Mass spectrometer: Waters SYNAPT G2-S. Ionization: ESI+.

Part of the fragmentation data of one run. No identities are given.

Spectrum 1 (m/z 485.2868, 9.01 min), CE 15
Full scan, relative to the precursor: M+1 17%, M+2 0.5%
ms2 = [(485.2924, 100), (485.2828, 64), (443.2505, 16), (442.8570, 6), (430.3371, 12), (411.8173, 5), (401.2678, 10), (391.6735, 6), (383.1477, 6), (361.1295, 7), (356.8675, 7), (328.8261, 12), (243.1226, 7), (233.7628, 6), (232.9881, 7), (223.8410, 6), (213.1053, 5), (185.0787, 12), (184.8881, 8), (169.9919, 15), (128.0716, 5)]

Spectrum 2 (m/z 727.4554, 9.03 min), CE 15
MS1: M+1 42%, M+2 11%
ms2 = [(727.4553, 100), (686.0552, 1), (642.3571, 1), (641.3411, 1), (629.4255, 1), (536.8071, 1), (463.2468, 1), (271.1499, 1), (170.1057, 1)]

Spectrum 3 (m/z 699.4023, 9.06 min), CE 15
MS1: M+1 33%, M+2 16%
ms2 = [(699.4036, 100), (681.7327, 4), (671.0577, 4), (668.9057, 5), (666.8722, 3), (662.2184, 4), (653.5637, 3), (641.9255, 3), (612.9107, 9), (603.0570, 4), (590.3738, 3), (565.0653, 3), (560.7171, 5), (554.0588, 3), (550.9139, 3), (523.7175, 4), (516.7482, 3), (472.8647, 3), (461.2870, 2), (453.0529, 4), (452.9193, 3), (449.3539, 4), (446.0613, 3), (428.8114, 6), (425.8340, 4), (416.1690, 5), (372.9483, 3), (366.9913, 3), (360.2237, 3), (332.2268, 3), (332.0952, 3), (306.7958, 6), (299.8588, 2), (232.0890, 2), (231.0940, 5), (201.7898, 4)]

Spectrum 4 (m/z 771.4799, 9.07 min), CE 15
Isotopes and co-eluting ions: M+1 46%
ms2 = [(771.4808, 100), (768.5944, 1), (763.9114, 1), (740.8442, 1), (738.0453, 1), (727.4227, 1), (722.5009, 1), (716.5267, 1), (713.2088, 1), (709.8353, 1), (697.7373, 1), (688.0327, 1), (675.1681, 1), (674.1691, 1), (668.6052, 1), (629.2651, 1), (619.2833, 1), (608.3508, 1), (601.0328, 1), (600.0553, 1), (564.5103, 1), (551.8660, 1), (544.6968, 1), (498.0323, 1), (496.1422, 1), (481.7892, 1), (479.2516, 1), (470.7668, 1), (463.2812, 1), (458.6660, 1), (391.1925, 1), (381.8474, 1), (317.0552, 1), (226.9870, 1), (216.0184, 1), (184.8884, 1)]

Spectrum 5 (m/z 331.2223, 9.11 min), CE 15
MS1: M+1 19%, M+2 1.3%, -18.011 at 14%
ms2 = [(331.2241, 100), (323.3835, 60), (319.2729, 18), (315.7498, 23), (307.9211, 38), (293.2592, 17), (293.1606, 16), (283.2264, 22), (278.9664, 26), (265.7060, 27), (261.0079, 25), (244.7248, 24), (244.1845, 18), (235.8728, 29), (232.0662, 32), (227.2813, 23), (227.1220, 26), (225.7921, 21), (220.1070, 26), (218.1740, 15), (218.0466, 19), (216.7933, 20), (214.7835, 18), (212.2313, 21), (207.8199, 15), (197.8109, 28), (192.0407, 15), (186.8370, 16), (186.1227, 18), (184.1911, 18), (174.1835, 15), (171.8173, 19), (169.8038, 19), (167.8510, 17), (141.0720, 22), (137.9521, 19)]

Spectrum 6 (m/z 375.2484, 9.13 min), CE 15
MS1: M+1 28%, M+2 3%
ms2 = [(375.2481, 100), (345.1801, 11), (331.3478, 7), (315.0921, 9), (309.8453, 7), (309.1083, 9), (292.1983, 18), (278.0658, 10), (276.1468, 11), (264.1888, 15), (240.8495, 8), (218.1276, 10), (202.8866, 7), (184.8867, 17), (178.8472, 7), (170.0124, 11), (136.0856, 12), (120.0825, 10), (115.9657, 12), (108.0790, 10), (106.9486, 7), (105.0939, 9), (105.0692, 11)]

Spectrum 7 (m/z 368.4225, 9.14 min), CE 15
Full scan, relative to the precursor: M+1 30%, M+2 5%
ms2 = [(368.4250, 100), (368.4181, 69), (331.2170, 2), (327.0761, 4), (325.2116, 4), (322.3141, 4), (289.1306, 2), (281.1325, 4), (257.0986, 2), (253.1069, 6), (238.8829, 4), (226.9126, 2), (225.8967, 2), (222.9073, 3), (211.0617, 4), (186.9103, 3), (185.8834, 8), (184.8852, 4), (127.9676, 3), (121.0642, 6), (115.0516, 2)]

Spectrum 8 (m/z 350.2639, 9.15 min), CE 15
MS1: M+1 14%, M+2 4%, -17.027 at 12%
ms2 = [(313.2142, 68), (309.2053, 38), (309.1956, 57), (291.2176, 55), (276.1095, 34), (255.1066, 34), (230.1404, 34), (216.8367, 95), (197.0831, 38), (186.0862, 43), (182.8957, 57), (169.0663, 34), (163.8837, 27), (161.0959, 27), (157.0517, 52), (154.9685, 27), (127.0686, 100), (109.0629, 39)]

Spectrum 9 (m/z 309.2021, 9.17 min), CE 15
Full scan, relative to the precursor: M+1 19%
ms2 = [(309.2013, 58), (304.0344, 38), (299.2190, 31), (297.9727, 53), (292.9357, 51), (291.8687, 35), (291.3112, 54), (258.8660, 33), (257.1948, 27), (250.9817, 34), (246.9573, 26), (218.1803, 56), (210.0769, 27), (205.9934, 29), (203.1317, 45), (201.1407, 36), (195.0494, 100), (194.8917, 49), (192.9119, 27), (190.9553, 40), (181.0570, 26), (180.9972, 29), (179.1535, 58), (179.1285, 45), (170.0096, 26), (165.8527, 33), (160.8550, 45), (158.1074, 29), (136.1187, 31), (134.0860, 27), (130.9892, 28), (123.0369, 40), (121.1343, 52), (118.8840, 49), (116.9748, 36), (110.0007, 29)]

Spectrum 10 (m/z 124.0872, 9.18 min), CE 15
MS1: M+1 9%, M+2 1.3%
ms2 = [(124.0884, 100)]

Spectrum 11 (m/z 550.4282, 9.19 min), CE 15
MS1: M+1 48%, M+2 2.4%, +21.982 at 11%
ms2 = [(550.4349, 70), (546.8874, 36), (481.2758, 22), (481.1867, 35), (475.7752, 49), (441.2051, 22), (429.3520, 24), (426.3352, 28), (418.3360, 90), (415.8189, 23), (401.3205, 21), (401.0753, 25), (396.1002, 36), (376.3155, 31), (364.2043, 20), (359.2291, 22), (343.2153, 30), (340.7214, 20), (339.7089, 25), (339.2507, 100), (320.7434, 23), (311.2871, 23), (305.2473, 26), (280.1532, 30), (276.0865, 22), (263.0691, 20), (262.2279, 20), (239.1768, 25), (224.8114, 57), (213.0845, 20), (213.0110, 38), (199.0967, 38), (194.9595, 24), (131.0648, 21), (120.9957, 28), (117.0366, 31)]

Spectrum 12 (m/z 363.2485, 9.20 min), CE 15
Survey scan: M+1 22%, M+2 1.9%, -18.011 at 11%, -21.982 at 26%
ms2 = [(334.1276, 100), (325.1835, 44), (323.1899, 42), (321.7146, 44), (309.1834, 39), (304.8618, 89), (296.1151, 53), (276.1512, 56), (254.2675, 53), (170.0616, 50), (167.0084, 42), (159.1184, 53)]

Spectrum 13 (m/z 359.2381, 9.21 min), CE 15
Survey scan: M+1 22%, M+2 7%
ms2 = [(359.2366, 100), (349.2725, 4), (341.3590, 4), (329.1162, 8), (326.9614, 8), (314.9224, 6), (301.0730, 5), (296.1050, 9), (263.8265, 5), (255.8158, 6), (249.1205, 5), (204.1001, 10), (191.9938, 7), (179.0014, 6), (171.0478, 4), (135.1044, 6), (134.0962, 8), (120.0871, 4)]

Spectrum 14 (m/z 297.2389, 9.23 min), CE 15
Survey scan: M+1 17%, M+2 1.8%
ms2 = [(297.2429, 34), (297.2375, 100), (288.2981, 29), (278.8631, 26), (270.9209, 25), (263.0425, 25), (247.8119, 23), (239.0703, 34), (237.2591, 24), (228.8711, 43), (227.8520, 25), (223.0909, 21), (221.1070, 19), (217.7952, 19), (207.0741, 22), (206.7741, 20), (206.1270, 24), (197.0002, 21), (190.0707, 25), (183.8676, 25), (180.8435, 25), (176.8935, 34), (176.1096, 21), (171.9437, 21), (171.0892, 24), (165.1495, 30), (150.0214, 21), (149.9631, 21), (131.0918, 28), (130.8793, 26), (127.0423, 19), (124.0814, 21), (121.0690, 18), (118.9146, 25), (104.9103, 23), (100.8581, 25)]

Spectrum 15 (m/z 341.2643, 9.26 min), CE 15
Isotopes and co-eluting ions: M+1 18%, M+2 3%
ms2 = [(341.2647, 100), (314.3330, 3), (289.9484, 5), (289.1384, 3), (286.0768, 3), (202.0741, 5), (161.0604, 5), (128.0641, 7)]

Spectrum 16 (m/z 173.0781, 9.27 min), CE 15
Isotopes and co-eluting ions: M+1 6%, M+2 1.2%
ms2 = [(160.1018, 100), (159.1016, 48), (158.0930, 45), (144.0498, 30), (135.8308, 25), (133.0771, 24), (132.0809, 76), (132.0550, 28), (131.0693, 23), (120.0803, 35)]

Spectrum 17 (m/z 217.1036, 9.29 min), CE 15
ms2 = [(203.1275, 62), (200.1098, 84), (190.1547, 100), (174.1000, 62), (141.0708, 43), (135.0534, 51), (134.0961, 57), (134.0571, 51), (132.0747, 43), (130.0666, 38), (122.0793, 43), (117.1336, 65), (115.0562, 62), (111.0926, 43)]

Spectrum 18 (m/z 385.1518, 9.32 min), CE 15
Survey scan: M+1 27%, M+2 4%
ms2 = [(381.6809, 27), (364.8698, 37), (354.3832, 36), (350.7996, 26), (346.2422, 26), (344.2201, 67), (343.2171, 23), (343.0652, 26), (342.1628, 33), (340.1246, 34), (332.3899, 47), (329.2833, 23), (328.1243, 34), (324.1208, 24), (296.3325, 43), (289.1733, 31), (276.1576, 21), (273.0279, 100), (269.1646, 29), (265.9977, 21), (245.9873, 24), (211.1096, 30), (188.9176, 26), (186.0940, 27), (180.1349, 20), (179.0746, 36), (167.0245, 27), (163.0152, 44), (159.9176, 24), (158.0256, 24), (137.0518, 40), (122.0633, 31)]

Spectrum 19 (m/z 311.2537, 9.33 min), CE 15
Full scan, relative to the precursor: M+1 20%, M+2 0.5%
ms2 = [(311.2577, 47), (288.6974, 23), (282.8961, 23), (269.0771, 37), (262.7732, 71), (253.1281, 37), (243.0897, 35), (235.2428, 29), (217.1791, 29), (198.0938, 29), (187.9051, 31), (139.8852, 26), (135.8968, 35), (131.0819, 43), (117.0552, 100)]

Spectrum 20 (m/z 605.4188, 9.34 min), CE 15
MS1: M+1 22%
ms2 = [(605.4224, 100), (601.8740, 9), (563.0490, 15), (547.4911, 17), (534.1574, 11), (524.6734, 15), (520.6961, 13), (506.2899, 17), (472.8313, 11), (465.9278, 14), (455.8788, 13), (447.6857, 9), (435.2198, 44), (431.2741, 11), (428.8928, 23), (419.8628, 9), (359.0985, 15), (357.8121, 10), (350.3152, 21), (346.1416, 13), (339.8964, 10), (336.1961, 9), (316.1800, 12), (258.1253, 9), (257.2930, 14), (254.9956, 12), (250.9886, 10), (232.8913, 17), (232.2667, 11), (230.0766, 9), (224.0255, 9), (181.8138, 15), (177.0156, 10), (144.9264, 13), (114.8927, 13), (103.0538, 10)]

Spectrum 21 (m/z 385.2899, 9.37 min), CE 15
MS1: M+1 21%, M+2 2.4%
ms2 = [(385.2908, 100), (369.9718, 1), (361.7605, 1), (355.4097, 1), (348.3098, 1), (347.2169, 1), (336.3351, 1), (334.7270, 1), (333.0562, 1), (313.8993, 1), (311.3217, 1), (292.8039, 1), (265.7955, 1), (248.7325, 1), (227.1950, 1), (224.2722, 1), (185.8794, 1), (155.9170, 1), (135.1255, 1)]

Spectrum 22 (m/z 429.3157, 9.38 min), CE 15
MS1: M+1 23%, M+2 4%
ms2 = [(429.3167, 100), (425.2865, 1), (420.3722, 1), (417.0555, 1), (413.3355, 1), (402.1999, 1), (395.8722, 1), (395.6542, 1), (390.1843, 1), (382.2961, 2), (371.2275, 1), (370.2352, 1), (368.4295, 1), (360.2114, 1), (357.8178, 1), (355.9310, 1), (351.1758, 1), (339.9917, 1), (319.7698, 1), (312.3031, 1), (311.2889, 7), (300.2585, 1), (279.2169, 1), (265.1496, 1), (256.8410, 1), (242.2082, 1), (240.9987, 1), (237.0639, 2), (227.7531, 1), (210.9381, 2), (184.8918, 1), (175.8661, 1), (158.9652, 1), (139.1184, 1), (135.1195, 1), (109.1027, 2)]

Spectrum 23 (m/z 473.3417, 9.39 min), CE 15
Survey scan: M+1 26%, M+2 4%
ms2 = [(473.3445, 100), (437.4176, 6), (433.1527, 10), (431.3323, 6), (416.1619, 7), (407.0542, 8), (364.2668, 12), (362.7502, 8), (347.3207, 7), (339.1540, 9), (337.2407, 9), (322.8645, 7), (311.2896, 6), (307.1113, 11), (301.1693, 7), (301.0684, 7), (300.1501, 10), (298.1495, 7), (297.2362, 10), (279.7352, 13), (278.3398, 10), (272.1481, 14), (255.2336, 7), (251.0596, 12), (238.9517, 6), (234.9754, 10), (234.1471, 11), (224.8766, 9), (201.2252, 9), (200.8936, 7), (184.8914, 8), (176.0835, 7), (158.9440, 13), (129.0976, 7)]

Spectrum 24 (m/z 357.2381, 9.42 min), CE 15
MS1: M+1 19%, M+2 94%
ms2 = [(340.3530, 31), (327.9659, 48), (325.8805, 41), (319.1485, 44), (315.1066, 26), (296.9161, 39), (290.0941, 37), (284.1430, 33), (273.1694, 59), (256.0633, 72), (241.1737, 39), (236.7444, 30), (233.1897, 31), (232.8083, 72), (229.9607, 26), (226.1606, 35), (224.0723, 100), (186.9118, 31), (176.1414, 44), (164.9064, 44), (145.0606, 28), (131.0839, 28)]

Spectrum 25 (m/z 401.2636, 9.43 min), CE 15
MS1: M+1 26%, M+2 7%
ms2 = [(401.2592, 37), (385.1940, 19), (382.2959, 18), (365.6530, 28), (364.7986, 19), (359.2458, 40), (317.0649, 14), (306.2310, 19), (297.8315, 23), (283.2602, 100), (280.2148, 24), (261.1143, 42), (238.0726, 30), (222.1680, 24), (205.1176, 14), (184.8914, 18), (166.0820, 30), (112.9612, 30)]

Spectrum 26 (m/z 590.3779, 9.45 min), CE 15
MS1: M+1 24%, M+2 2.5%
ms2 = [(590.3840, 74), (590.3705, 90), (587.9703, 11), (578.1191, 10), (555.3746, 69), (554.8707, 83), (554.8604, 26), (554.3763, 100), (554.3610, 63), (534.9407, 10), (533.2845, 11), (521.8688, 11), (520.7441, 10), (515.1817, 10), (500.9999, 10), (496.1017, 10), (493.7320, 20), (483.8757, 11), (469.3733, 11), (453.8049, 10), (413.4511, 10), (413.1570, 12), (371.1019, 13), (315.8233, 13), (270.1732, 13), (252.8086, 11), (212.1886, 12), (203.9680, 13), (203.8410, 10), (188.9278, 10), (184.8893, 12), (168.9256, 13), (148.1274, 11), (127.9876, 12), (116.8727, 10), (108.0904, 10)]

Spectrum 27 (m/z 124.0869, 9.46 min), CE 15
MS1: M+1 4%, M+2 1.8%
ms2 = [(124.0876, 96), (108.1471, 100)]

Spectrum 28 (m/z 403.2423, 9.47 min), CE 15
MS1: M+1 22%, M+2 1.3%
ms2 = [(403.2429, 100), (390.0911, 15), (386.3095, 7), (386.2805, 10), (359.1602, 9), (332.1114, 10), (316.8977, 7), (303.2855, 12), (303.0288, 13), (295.0886, 17), (291.1523, 7), (283.2668, 28), (283.2597, 7), (277.0979, 12), (264.1142, 17), (258.9544, 9), (245.0463, 19), (244.8916, 17), (202.8630, 14), (200.8611, 8), (184.8944, 9), (184.8875, 8), (162.9371, 11), (128.9535, 12)]

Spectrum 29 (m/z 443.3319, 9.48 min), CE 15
ms2 = [(443.3315, 100), (435.4139, 3), (387.7550, 9), (384.7890, 2), (328.2313, 3), (296.9355, 2), (281.1320, 2), (267.9676, 3), (262.1252, 4), (258.8520, 3), (245.8905, 2), (221.0003, 2), (218.8339, 4), (200.8580, 2), (184.8884, 2), (176.9936, 3), (171.0897, 4), (164.9289, 2), (155.0561, 2), (136.0450, 3)]

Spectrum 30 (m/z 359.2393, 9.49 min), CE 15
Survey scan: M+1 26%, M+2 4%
ms2 = [(359.2381, 100), (354.0080, 4), (336.0499, 3), (326.9694, 6), (322.2050, 4), (319.0586, 3), (314.1976, 2), (313.2002, 2), (279.1386, 6), (275.8690, 3), (268.2986, 2), (248.9173, 3), (244.7777, 2), (240.2632, 3), (238.0562, 3), (237.0320, 3), (224.0337, 2), (212.0584, 7), (207.0184, 4), (199.1102, 3), (178.1691, 4), (142.0770, 3), (120.0831, 3)]

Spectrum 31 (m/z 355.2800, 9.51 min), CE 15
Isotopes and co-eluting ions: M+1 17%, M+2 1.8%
ms2 = [(355.2786, 100), (347.2959, 2), (338.0841, 2), (330.9893, 2), (319.8320, 2), (316.1880, 2), (314.7699, 2), (300.1937, 2), (280.1771, 3), (280.1313, 3), (265.1089, 2), (260.9521, 2), (255.1729, 2), (250.8410, 2), (246.0943, 3), (245.0087, 2), (240.3038, 3), (230.8910, 2), (230.8513, 2), (229.0028, 2), (212.0526, 2), (209.1921, 2), (208.7581, 2), (207.2409, 2), (193.2421, 4), (192.1682, 2), (184.8827, 2), (183.1393, 2), (175.0238, 2), (158.8674, 2), (155.8824, 3), (148.0184, 5), (143.8365, 2), (142.0909, 2), (130.9112, 3), (106.9302, 2)]

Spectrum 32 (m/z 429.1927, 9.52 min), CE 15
ms2 = [(429.1988, 34), (419.9245, 30), (381.9577, 9), (369.9367, 10), (369.8674, 13), (365.8243, 26), (347.1544, 11), (346.2260, 10), (342.1107, 24), (333.2353, 9), (330.3457, 17), (328.3051, 14), (327.2224, 8), (323.2405, 22), (321.7539, 17), (312.2976, 11), (311.9353, 9), (311.2934, 100), (281.6995, 23), (271.7985, 9), (258.7860, 19), (226.9488, 18), (224.8899, 9), (213.0135, 9), (206.0818, 24), (203.7948, 9), (200.8583, 12), (183.1037, 20), (170.9028, 19), (164.1445, 19), (158.0278, 14), (143.0904, 15), (134.0207, 14), (112.8970, 9), (103.0161, 28)]

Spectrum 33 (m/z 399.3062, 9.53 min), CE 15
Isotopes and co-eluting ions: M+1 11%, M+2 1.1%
ms2 = [(399.3068, 100), (384.3069, 2), (381.0725, 2), (370.9471, 3), (362.3716, 3), (321.1134, 1), (311.3103, 3), (303.7905, 2), (296.2888, 1), (283.2596, 3), (272.9209, 1), (256.2372, 1), (228.0843, 2), (226.8293, 1), (213.0518, 3), (212.9944, 2), (207.0015, 3), (201.8615, 2), (194.9627, 3), (186.9162, 1), (179.9542, 1), (161.0220, 1), (157.0829, 1), (135.1155, 2), (135.0775, 1), (104.9931, 1)]

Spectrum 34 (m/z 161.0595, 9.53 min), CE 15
ms2 = [(148.0862, 33), (145.9639, 42), (134.8761, 33), (124.0866, 100), (120.0827, 44)]

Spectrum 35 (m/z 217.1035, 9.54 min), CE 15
ms2 = [(217.1074, 100), (205.0957, 93), (198.1200, 33), (192.1008, 48), (179.0828, 36), (175.1243, 48), (164.1095, 76), (143.0717, 45), (134.0738, 42), (130.0655, 64), (112.0883, 38)]

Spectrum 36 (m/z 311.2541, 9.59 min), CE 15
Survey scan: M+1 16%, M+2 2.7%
ms2 = [(311.2542, 100), (306.1307, 5), (301.6831, 7), (297.3392, 6), (297.2957, 7), (285.8476, 6), (282.3126, 6), (273.2164, 6), (271.0014, 5), (269.9928, 6), (267.0417, 9), (266.7125, 6), (262.9843, 5), (255.3127, 8), (254.0623, 5), (249.1825, 5), (229.1808, 6), (219.0837, 11), (199.8850, 6), (198.0030, 9), (193.9949, 6), (190.0935, 6), (190.0713, 7), (184.9806, 6), (173.9513, 7), (169.0394, 6), (165.1120, 5), (159.1054, 5), (155.1186, 7), (148.8614, 6), (145.9322, 7), (136.9713, 6), (126.9353, 7), (114.8549, 6), (108.0449, 5), (101.0127, 5)]

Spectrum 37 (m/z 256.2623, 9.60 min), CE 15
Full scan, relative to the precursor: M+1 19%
ms2 = [(256.2631, 100), (239.2559, 2), (229.0964, 3), (228.9810, 2), (228.2362, 3), (217.1499, 2), (214.0986, 4), (213.7937, 3), (213.1435, 4), (211.0524, 4), (202.8250, 3), (189.0876, 3), (183.1038, 4), (167.0667, 3), (163.0261, 3), (162.1280, 3), (144.1393, 4), (141.0728, 2), (102.0904, 8)]

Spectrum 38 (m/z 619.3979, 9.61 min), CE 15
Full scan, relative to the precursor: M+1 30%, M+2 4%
ms2 = [(619.3986, 100), (594.7105, 5), (584.3905, 19), (583.8857, 25), (583.3859, 41), (583.3696, 5), (572.0123, 3), (560.3236, 4), (536.8925, 3), (519.3864, 4), (515.8149, 4), (497.4372, 3), (493.3572, 3), (478.4158, 3), (478.3412, 3), (443.2828, 4), (440.8795, 4), (437.2383, 3), (417.2502, 4), (395.2536, 4), (380.8568, 3), (354.6768, 6), (347.1131, 3), (345.1918, 3), (318.2472, 3), (315.0807, 5), (309.3233, 4), (299.1919, 5), (288.9908, 3), (276.3320, 4), (250.8839, 3), (226.9518, 3), (207.1132, 5), (200.8654, 4), (193.0831, 5), (157.0870, 3)]

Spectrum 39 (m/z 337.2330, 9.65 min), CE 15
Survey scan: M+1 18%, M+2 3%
ms2 = [(337.2285, 100), (334.4053, 29), (328.2549, 44), (325.7604, 61), (311.3122, 30), (305.9084, 44), (296.1520, 29), (290.2058, 29), (279.1146, 29), (272.1157, 33), (270.8985, 32), (268.9023, 33), (261.9413, 30), (256.2667, 44), (246.7200, 29), (241.9259, 41), (235.1355, 31), (224.2283, 49), (217.2668, 42), (207.0519, 28), (201.1057, 54), (199.0906, 28), (189.1295, 33), (169.8314, 39), (159.0708, 42), (154.1455, 49), (154.0700, 31), (152.9433, 45), (148.8733, 39), (135.0239, 37), (117.8394, 35), (116.8548, 28), (109.0162, 31), (107.0662, 30), (104.9214, 31), (103.0693, 31)]

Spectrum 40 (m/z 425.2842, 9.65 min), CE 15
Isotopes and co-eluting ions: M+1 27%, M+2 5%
ms2 = [(425.2846, 100), (418.7832, 15), (391.2833, 13), (382.7602, 38), (379.2848, 14), (375.1285, 10), (362.9409, 10), (357.3405, 7), (353.7511, 5), (339.1739, 8), (338.0835, 7), (325.3215, 8), (322.2384, 7), (316.1093, 11), (315.1115, 7), (311.2521, 15), (311.2461, 7), (309.2815, 5), (267.0253, 6), (249.0069, 11), (235.2017, 12), (220.8328, 5), (219.0601, 13), (216.8365, 16), (204.8833, 6), (186.9091, 7), (184.8868, 21), (183.9792, 15), (171.9075, 8), (147.0352, 12), (134.8875, 12), (132.0394, 7), (128.9518, 7), (112.9590, 8)]
